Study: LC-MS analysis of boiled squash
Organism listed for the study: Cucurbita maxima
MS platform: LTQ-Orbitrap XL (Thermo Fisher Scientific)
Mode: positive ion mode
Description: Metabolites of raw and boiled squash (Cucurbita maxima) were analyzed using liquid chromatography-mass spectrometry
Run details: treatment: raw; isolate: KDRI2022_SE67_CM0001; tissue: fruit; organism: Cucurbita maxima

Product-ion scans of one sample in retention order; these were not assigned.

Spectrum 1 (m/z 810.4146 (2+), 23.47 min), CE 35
major	679.9219 736.5651
moderate	666.0673 680.6246 723.1816 737.4352 788.0711 1164.4741 1165.4922 1221.5811

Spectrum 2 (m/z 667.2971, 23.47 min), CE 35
major	510.1730 635.1723
moderate	452.2784 478.2161 617.0988
minor	496.0021 591.2580 599.2844 631.2191 649.1060

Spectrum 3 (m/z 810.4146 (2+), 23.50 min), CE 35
major	736.5502
moderate	666.0474 679.7672 680.4874 722.5585 737.4672 788.0833 1164.4534 1165.4366 1221.4618

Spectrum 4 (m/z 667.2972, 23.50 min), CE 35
major	510.1346 635.1556
moderate	452.3065 478.2394 617.3568
minor	496.0550 591.2567 599.2639 631.1314 649.1899

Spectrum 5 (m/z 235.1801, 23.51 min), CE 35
major	86.0360
minor	87.1145

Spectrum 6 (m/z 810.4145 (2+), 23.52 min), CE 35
major	680.0453 736.5467
moderate	665.7875 680.9864 722.5627 737.4429 788.1036 1065.4744 1164.4473 1165.4828

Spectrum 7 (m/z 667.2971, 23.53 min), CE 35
major	510.1743 635.1669
moderate	452.2895 478.1818 617.1245
minor	401.1751 496.0156 599.2859 631.2943 649.1420

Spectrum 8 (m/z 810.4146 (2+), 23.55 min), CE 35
major	679.8051 680.5837 736.2912 737.0229
moderate	665.8292 722.6157 788.1006 1065.4520 1164.4906 1165.4446

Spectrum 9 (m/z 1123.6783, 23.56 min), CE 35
major	1065.5437
moderate	1105.5820
minor	863.4147 994.5095 1037.5581 1066.6292 1095.5579

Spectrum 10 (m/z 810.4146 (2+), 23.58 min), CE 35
major	680.0172 736.3262 737.0455 1164.4504
moderate	666.0634 680.9708 722.6465 787.8339 1165.5015 1221.5066

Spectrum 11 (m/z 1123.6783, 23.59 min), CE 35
major	1065.5779
moderate	1105.6355
minor	863.5836 994.4891 1037.7410 1066.5066 1095.5903

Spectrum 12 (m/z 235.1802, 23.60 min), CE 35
major	86.0412
minor	87.1378
